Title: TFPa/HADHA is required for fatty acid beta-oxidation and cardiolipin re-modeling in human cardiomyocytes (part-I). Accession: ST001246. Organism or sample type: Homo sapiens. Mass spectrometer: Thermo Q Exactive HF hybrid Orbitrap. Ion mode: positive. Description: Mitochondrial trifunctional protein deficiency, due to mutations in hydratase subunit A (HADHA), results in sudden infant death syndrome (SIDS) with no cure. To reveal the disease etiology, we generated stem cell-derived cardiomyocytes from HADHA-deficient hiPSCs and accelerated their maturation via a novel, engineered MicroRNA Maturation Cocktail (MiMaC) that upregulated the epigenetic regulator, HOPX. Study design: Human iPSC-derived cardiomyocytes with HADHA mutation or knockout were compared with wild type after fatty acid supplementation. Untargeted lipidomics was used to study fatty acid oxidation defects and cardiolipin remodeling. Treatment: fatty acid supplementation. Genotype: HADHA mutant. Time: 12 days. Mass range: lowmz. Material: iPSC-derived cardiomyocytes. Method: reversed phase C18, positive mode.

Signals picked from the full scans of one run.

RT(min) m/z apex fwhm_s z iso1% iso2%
7.36 574.4739 1.8e5 4 1 51 -
7.37 581.5501 2.0e5 5 1 52 -
7.37 313.2739 2.5e5 5 - - -
7.37 810.6364 2.4e5 5 1 51 -
7.37 579.5345 2.3e5 4 - - -
7.38 619.5273 2.4e6 4 1 41 9
7.38 614.5720 1.2e6 4 1 43 8
7.40 303.1470 2.3e5 13 - - -
7.41 226.9512 2.8e5 11 - - -
7.41 131.1624 2.6e6 17 - - -
7.41 341.3052 2.5e5 6 - - -
7.42 641.5910 1.4e6 5 - - -
7.42 130.1615 4.7e5 5 - - -
7.42 661.5167 3.3e5 4 1 39 -
7.42 724.6806 2.6e5 5 1 55 -
7.42 668.6193 2.5e5 5 1 45 -
7.43 214.9549 2.0e5 3 - - -
7.44 213.2296 2.0e5 2 - - -
7.44 671.5598 6.4e5 5 1 45 -
7.44 817.7156 4.4e5 5 1 43 -
7.44 605.5500 4.2e5 5 - - -
7.44 642.5944 3.4e5 5 - - -
7.44 703.5018 2.5e5 3 - - -
7.44 339.2894 2.2e5 4 - - -
7.44 860.6957 1.8e5 4 1 30 -
7.45 666.6034 8.1e5 5 1 48 -
7.45 828.6480 4.2e5 4 1 45 -
7.45 710.6656 2.2e5 5 1 63 -
7.47 135.0838 5.4e5 15 - - -
7.47 706.6825 4.0e5 4 1 70 30
7.47 158.1539 2.3e5 17 - - -
7.48 214.1017 9.4e5 13 - - -
7.48 214.0739 3.8e5 6 - - -
7.49 749.7495 1.6e6 4 1 62 16
7.49 692.6666 1.2e6 4 1 39 -
7.49 721.7180 3.6e5 4 1 66 -
7.49 217.9689 2.2e5 8 - - -
7.50 834.6794 2.2e6 4 1 52 17
7.50 644.5955 2.1e6 4 1 47 -
7.50 269.2263 1.9e6 4 1 21 -
7.50 812.6978 1.5e6 4 1 62 17
7.50 604.6026 1.2e6 4 1 52 -
7.50 580.6026 5.8e5 4 1 56 -
7.50 709.7183 5.0e5 3 1 41 -
7.50 728.5698 4.8e5 4 - - -
7.50 686.5854 4.3e5 4 1 43 -
7.50 948.7620 3.6e5 3 1 79 -
7.50 723.7325 3.5e5 3 1 20 -
7.50 802.6323 3.4e5 5 1 45 -
7.50 162.1541 3.1e5 4 - - -
7.50 794.6868 3.0e5 2 1 36 -
7.50 162.1584 2.0e5 4 - - -
7.51 214.1087 2.3e5 12 - - -
7.51 1060.8858 1.8e5 4 - - -
7.52 214.0702 2.3e5 7 - - -
7.53 646.6016 2.2e5 4 - - -
7.53 130.1660 1.9e5 3 - - -
7.55 719.7391 1.1e6 5 1 53 -
7.55 654.6160 1.1e6 4 1 51 11
7.55 733.7547 3.3e5 5 1 57 -
7.55 707.7386 2.4e5 3 - - -
7.55 198.1767 2.3e5 14 - - -
7.56 676.6719 2.1e5 4 - - -
7.57 131.1624 2.6e6 10 - - -
7.57 606.6184 2.6e6 4 1 45 10
7.57 693.7231 6.5e5 3 1 44 16
7.58 628.6007 6.0e5 4 1 49 -
7.58 830.6991 3.7e5 4 - - -
7.58 674.6449 2.7e5 5 1 44 -
7.58 369.3516 2.4e5 5 1 24 -
7.58 696.6272 2.8e5 5 1 37 -
7.61 214.0705 2.1e5 9 - - -
7.61 697.5741 1.8e5 6 - - -
7.61 150.0267 2.1e6 2 - - -
7.63 545.5041 3.3e5 6 2 76 -
7.64 196.8652 1.8e5 10 - - -
7.65 198.1767 2.4e5 16 - - -
7.65 691.4181 2.3e5 9 1 61 -
7.65 130.1533 1.9e5 7 - - -
7.66 579.2929 6.4e5 9 - - -
7.66 537.3946 2.0e5 11 - - -
7.70 139.1230 4.7e5 98 - - -
7.70 227.2063 2.1e5 13 - - -
7.71 130.1614 4.6e5 6 - - -
7.71 650.6442 3.8e5 4 1 48 -
7.71 524.4588 2.6e6 5 1 41 10
7.71 786.6368 2.9e5 4 1 45 -
7.71 672.6259 2.5e5 5 1 39 -
7.73 692.6193 4.8e5 5 1 49 -
7.73 697.5748 4.0e5 5 - - -
7.73 547.4485 2.3e5 4 - - -
7.74 131.1624 2.7e6 11 - - -
7.74 214.0998 1.0e6 20 - - -
7.74 214.0739 3.9e5 25 - - -
7.74 213.2327 2.6e5 2 - - -
7.74 214.1131 1.9e5 3 - - -
7.74 214.1478 2.1e5 4 - - -
7.75 698.5772 2.1e5 4 - - -
7.76 573.4644 5.5e5 4 1 37 -
7.76 145.1012 3.3e5 5 - - -
7.76 189.1638 2.9e5 6 - - -
7.76 175.1482 1.9e5 5 - - -
7.77 213.1643 2.3e5 3 - - -
7.77 125.1074 4.1e5 77 - - -
7.77 279.1735 2.7e5 33 - - -
7.77 812.6513 1.9e5 4 1 68 -
7.77 218.0845 1.9e5 17 - - -
7.78 419.3153 2.2e5 7 - - -
7.79 872.7101 3.1e5 5 1 70 -
7.79 532.4390 2.6e5 19 - - -
7.80 550.4746 2.2e6 5 1 42 10
7.80 268.2184 1.9e5 5 - - -
7.82 150.0267 2.2e6 11 1 3 -
7.82 135.0838 5.5e5 17 1 8 -
7.82 214.1137 2.2e5 4 - - -
7.82 130.1533 1.9e5 4 - - -
7.82 279.1447 2.2e5 18 - - -
7.84 213.2316 1.9e5 6 - - -
7.84 650.6444 3.1e5 5 - - -
7.85 214.9533 1.8e5 5 - - -
7.86 130.1637 3.6e5 17 - - -
7.87 576.4899 2.5e5 6 1 46 -
7.89 164.9206 2.0e5 63 - - -
7.90 150.0267 2.3e6 3 - - -
7.90 214.0706 2.8e5 11 - - -
7.90 130.1525 2.1e5 2 - - -
7.90 149.0162 1.9e5 5 - - -
7.92 213.2321 1.8e5 5 - - -
7.94 198.1767 2.4e5 3 - - -
7.95 537.3947 2.3e5 11 - - -
7.95 130.1534 2.1e5 6 - - -
7.95 131.1624 2.7e6 9 - - -
7.95 135.0838 5.3e5 2 - - -
7.97 214.1482 2.0e5 11 - - -
7.97 301.1945 2.1e5 2 - - -
7.98 239.2247 2.7e5 15 - - -
7.99 130.1613 5.3e5 27 - - -
8.00 342.1679 2.0e5 8 - - -
8.00 647.5585 2.9e5 4 1 57 -
8.01 125.1074 4.2e5 8 - - -
8.01 279.1735 2.6e5 4 - - -
8.03 270.2297 2.4e5 5 - - -
8.03 206.8939 2.1e5 10 - - -
8.07 227.2064 3.0e5 10 - - -
8.07 750.5584 2.1e5 9 1 69 -
8.08 656.6316 4.3e5 4 1 46 -
8.09 214.1054 4.6e5 22 - - -
8.10 830.6628 2.2e5 4 - - -
8.11 698.6439 5.6e5 5 1 55 20
8.11 676.6610 5.1e5 4 1 51 -
8.12 608.6340 7.6e5 4 1 41 -
8.12 724.6601 3.4e5 4 - - -
8.12 158.1539 2.4e5 13 - - -
8.12 729.6162 2.4e5 3 - - -
8.12 450.3579 2.1e5 8 - - -
8.12 210.0842 2.1e5 6 - - -
8.14 632.6343 1.5e6 5 1 45 -
8.14 737.7501 7.6e5 4 1 42 14
8.14 725.6632 1.9e5 4 - - -
8.15 694.6827 2.3e5 3 1 53 -
8.15 950.7792 2.1e5 4 1 62 -
8.15 660.6654 2.1e5 4 - - -
8.16 144.1747 6.8e5 132 - - -
8.16 751.7653 3.4e5 4 1 49 -
8.16 342.1680 2.3e5 3 - - -
8.18 656.6319 4.8e5 5 1 58 -
8.18 149.0291 1.9e5 6 - - -
8.18 214.0992 7.2e5 5 - - -
8.18 735.7702 1.9e5 5 1 48 -
8.19 634.6500 2.0e6 5 1 51 10
8.19 721.7547 4.5e5 5 1 47 -
8.21 214.0327 2.1e5 6 - - -
8.22 218.9199 1.9e5 32 - - -
8.23 150.0267 2.6e6 7 - - -
8.23 254.8238 2.0e5 30 - - -
8.23 214.1089 2.4e5 10 - - -
8.26 125.1074 4.3e5 27 - - -
8.27 213.2294 1.8e5 12 - - -
8.28 342.1678 2.2e5 6 - - -
8.29 150.0267 2.4e6 14 - - -
8.29 214.1019 1.1e6 46 - - -
8.29 142.0040 2.4e5 6 - - -
8.30 188.0548 5.8e5 216 - - -
8.32 149.0161 2.0e5 3 - - -
8.36 132.1383 7.5e5 86 - - -
8.38 130.1533 2.4e5 11 - - -
8.38 149.0162 2.2e5 3 - - -
8.40 198.1767 2.3e5 22 - - -
8.42 552.4903 1.4e6 6 1 50 -
8.42 135.0838 5.4e5 34 - - -
8.43 414.2696 9.3e5 77 - - -
8.43 279.1449 2.2e5 10 - - -
8.43 342.1679 2.0e5 9 - - -
8.46 579.2931 6.8e5 40 1 36 -
8.46 691.4186 4.3e5 38 - - -
8.46 812.6542 3.6e5 4 1 65 -
8.46 578.5054 2.3e5 4 - - -
8.46 226.2169 2.0e5 3 - - -
8.48 214.9540 2.1e5 5 - - -
8.49 256.8206 2.6e5 23 - - -
8.51 130.1614 5.6e5 4 - - -
8.52 216.9228 5.9e5 80 - - -
8.52 429.2403 2.4e5 22 - - -
8.53 213.1607 4.2e5 2 - - -
8.54 132.1383 7.5e5 6 1 8 -
8.54 317.1149 6.4e5 79 - - -
8.54 135.0838 4.9e5 2 - - -
8.54 279.1771 4.0e5 94 - - -
8.54 279.1736 3.3e5 24 - - -
8.55 848.7271 1.9e5 4 1 72 -
8.56 236.0729 8.9e5 119 - - -
8.57 124.0870 2.8e5 4 - - -
8.61 226.9513 3.8e5 81 - - -
8.69 130.1614 5.4e5 8 - - -
8.69 149.0169 1.9e5 5 - - -
8.70 214.0738 3.8e5 11 - - -
8.70 637.6686 2.2e5 4 - - -
8.73 636.6655 4.7e5 5 - - -
8.74 198.1767 2.3e5 3 - - -
8.74 213.1621 3.5e5 3 - - -
8.74 130.1533 2.6e5 7 - - -
8.74 196.1592 1.9e5 21 - - -
8.76 135.0838 5.4e5 28 - - -
8.76 303.1471 3.2e5 64 - - -
8.78 435.3218 3.4e5 64 - - -
8.79 213.1613 3.8e5 3 - - -
8.80 130.1536 2.2e5 2 - - -
8.82 130.1614 5.6e5 8 - - -
8.83 124.0871 3.6e5 22 - - -
8.85 887.6887 2.4e6 4 1 59 18
8.85 966.8266 3.8e5 4 1 61 -
8.85 903.6618 3.5e5 4 1 72 -
8.85 885.6723 2.1e5 3 1 70 -
8.86 952.8119 2.5e5 5 - - -
8.86 214.1088 2.5e5 11 - - -
8.86 214.1478 2.1e5 10 - - -
8.86 953.8145 2.5e5 3 - - -
8.86 573.4880 2.5e5 5 - - -
8.86 663.4537 2.4e5 12 1 58 -
8.87 909.7443 4.9e5 4 - - -
8.87 532.4393 3.2e5 15 - - -
8.87 121.0285 3.0e5 111 - - -
8.87 197.0808 2.7e5 4 - - -
8.87 864.7025 2.3e5 7 - - -
8.87 865.7050 2.0e5 4 - - -
8.87 130.1529 1.9e5 2 - - -
8.88 156.1132 1.5e6 234 - - -
8.88 236.1676 9.8e5 16 - - -
8.88 132.1383 7.7e5 20 - - -
8.88 200.0738 6.2e5 249 - - -
8.88 910.7559 4.7e5 4 1 48 -
8.88 890.7236 2.5e5 4 1 72 -
8.88 224.2008 2.2e5 12 - - -
8.88 213.1604 2.0e5 3 - - -
8.88 213.2316 1.8e5 4 - - -
8.88 371.3156 1.8e5 3 - - -
8.90 814.6923 5.6e5 6 1 60 -
8.90 187.0576 5.9e5 197 1 19 -
8.90 338.3417 3.0e5 9 - - -
8.90 764.6764 2.9e5 10 - - -
8.90 419.3156 2.5e5 11 - - -
8.90 480.3957 2.1e5 11 - - -
8.92 214.1013 9.7e5 22 - - -
8.92 214.0331 3.0e5 1 - - -
8.92 214.1087 2.2e5 3 - - -
8.93 130.1533 2.1e5 3 - - -
8.93 301.1946 2.0e5 10 - - -
8.93 730.6497 3.1e5 5 1 46 -
8.93 409.3828 2.6e5 5 1 24 -
8.95 150.0267 2.5e6 3 - - -
8.95 121.0285 2.8e5 5 - - -
8.97 130.1615 6.3e5 3 - - -
8.97 214.0706 2.5e5 17 - - -
8.98 132.1383 7.7e5 11 - - -
8.98 279.1736 3.1e5 27 - - -
8.98 214.9532 2.0e5 6 - - -
8.99 840.7081 4.7e5 16 - - -
8.99 750.5582 1.9e5 12 - - -
9.00 214.1455 2.2e5 10 - - -
9.01 130.1533 2.4e5 4 - - -
9.01 190.0500 2.0e5 4 - - -
9.01 149.0162 2.3e5 4 - - -
9.02 841.7109 2.7e5 16 - - -
9.05 142.0040 2.3e5 6 - - -
9.06 303.1471 2.4e5 11 - - -
9.07 845.6626 2.1e5 10 1 66 -
9.07 916.7379 2.2e5 4 1 70 -
9.09 130.1534 2.2e5 11 - - -
9.09 226.2169 1.9e5 5 - - -
9.10 579.2930 3.5e5 14 1 42 -
9.10 124.0871 3.3e5 37 - - -
9.10 795.6471 2.7e5 8 1 49 -
9.10 691.4182 2.0e5 7 - - -
9.11 187.0616 9.0e5 220 - - -
9.11 135.0838 5.2e5 13 - - -
9.11 942.7532 1.9e5 6 1 80 -
9.12 850.7069 4.1e5 5 1 52 13
9.13 130.1648 2.7e5 5 - - -
9.13 239.2247 2.2e5 8 - - -
9.15 149.0200 4.9e5 9 - - -
9.16 409.3830 2.2e5 7 - - -
9.18 121.0285 3.0e5 11 - - -
9.18 575.5034 2.1e5 5 - - -
9.18 797.7848 1.9e5 6 1 61 -
9.19 790.6924 6.0e5 14 1 47 18
9.19 149.0302 2.1e5 26 - - -
9.20 968.7708 6.8e5 5 1 67 31
9.20 871.6788 3.0e5 14 1 66 -
9.20 995.7872 3.0e5 3 1 57 -
9.20 994.7867 2.8e5 4 - - -
9.20 573.4877 2.4e5 5 - - -
9.20 757.6122 2.2e5 5 1 29 -
9.22 867.7272 6.4e5 6 - - -
9.22 130.1533 2.2e5 6 - - -
9.23 214.1054 4.1e5 37 - - -
9.24 892.7393 1.9e6 6 1 68 -
9.24 599.5037 1.4e6 6 1 47 -
9.24 866.7243 9.6e5 7 - - -
9.24 962.8163 2.1e5 6 1 77 -
9.25 601.5193 1.2e6 6 1 49 14
9.25 897.6947 4.3e5 6 1 65 -
9.25 150.0267 2.6e6 7 - - -
9.27 863.6917 2.3e6 5 1 71 27
9.27 816.7080 2.1e6 7 1 53 20
9.27 964.8124 6.9e5 5 1 72 31
9.27 907.7285 6.0e5 5 - - -
9.27 936.7797 3.1e5 4 1 70 -
9.27 900.8009 2.5e5 4 1 26 -
9.27 627.5348 2.2e5 3 - - -
9.28 950.7957 1.3e6 5 1 63 21
9.28 908.7414 6.3e5 5 - - -
9.28 887.6805 5.8e5 5 1 11 -
9.28 198.1767 2.3e5 7 - - -
9.29 135.0838 4.8e5 3 - - -
9.29 197.0808 3.7e5 5 - - -
9.29 214.1481 1.8e5 13 - - -
9.31 821.6634 6.3e5 8 1 61 -
9.31 909.7519 3.6e5 6 1 40 -
9.31 886.7845 3.0e5 4 - - -
9.31 885.6734 2.5e6 5 1 64 -
9.31 923.7100 1.2e6 4 - - -
9.31 493.4084 5.2e5 52 - - -
9.31 740.6758 2.8e5 5 1 55 -
9.31 988.8322 2.8e5 5 1 68 21
9.31 927.8203 2.6e5 4 - - -
9.31 825.8173 2.3e5 4 - - -
9.31 210.0584 2.2e5 10 - - -
9.31 1003.8520 2.0e5 2 - - -
9.31 1002.8482 2.0e5 5 - - -
9.31 947.7811 2.0e5 5 - - -
9.31 214.0707 1.9e5 8 - - -
9.34 214.0324 2.1e5 6 - - -
9.35 944.7704 2.2e6 4 1 68 -
9.35 492.4048 1.5e6 65 - - -
9.35 352.2483 1.4e6 97 1 21 -
9.35 847.6788 1.4e6 6 1 51 18
9.35 206.0893 1.3e6 248 - - -
9.35 281.1650 1.1e6 245 - - -
9.35 949.7253 7.8e5 5 1 90 21
9.35 924.7133 7.0e5 5 - - -
9.35 338.2327 6.9e5 165 - - -
9.35 323.1966 6.1e5 139 1 26 -
9.35 393.2903 4.6e5 76 - - -
9.35 265.1437 4.5e5 33 - - -
9.35 912.8020 4.3e5 5 1 56 -
9.35 279.1772 4.1e5 33 - - -
9.35 464.3734 4.0e5 20 - - -
9.35 532.4394 3.9e5 3 - - -
9.35 279.1411 3.9e5 216 - - -
9.35 121.0285 3.5e5 42 - - -
9.35 371.2404 3.3e5 4 - - -
9.35 926.8171 3.3e5 4 - - -
9.35 579.2929 3.1e5 7 1 32 -
9.35 480.3956 2.8e5 5 - - -
9.35 1014.8473 2.7e5 3 1 52 -
9.35 419.3156 2.7e5 4 - - -
9.35 368.2702 2.3e5 5 - - -
9.35 972.7933 2.3e5 5 1 76 -
9.35 450.3583 2.3e5 4 - - -
9.35 279.1359 2.0e5 4 - - -
9.35 303.1471 2.0e5 9 - - -
9.35 437.3458 1.8e5 4 - - -
9.36 766.6920 1.4e6 7 1 47 16
9.36 771.6475 4.6e5 7 1 60 -
9.36 836.7700 2.4e5 2 1 57 -
9.36 210.0843 2.1e5 6 - - -
9.36 994.7854 2.0e5 2 1 88 -
9.36 342.1679 1.9e5 3 - - -
9.36 192.0736 1.9e5 3 - - -
9.40 214.1088 2.6e5 8 - - -
9.42 211.1936 8.8e5 61 - - -
9.42 832.6966 7.0e5 5 1 76 19
9.42 227.2064 2.4e5 11 - - -
9.42 913.8041 1.8e5 5 - - -
9.43 209.0809 1.7e6 5 - - -
9.43 873.6944 1.6e6 6 1 63 19
9.43 191.0703 1.5e6 3 1 12 -
9.43 797.6632 8.7e5 8 1 53 16
9.43 225.2093 7.2e5 19 - - -
9.43 167.0339 7.0e5 3 - - -
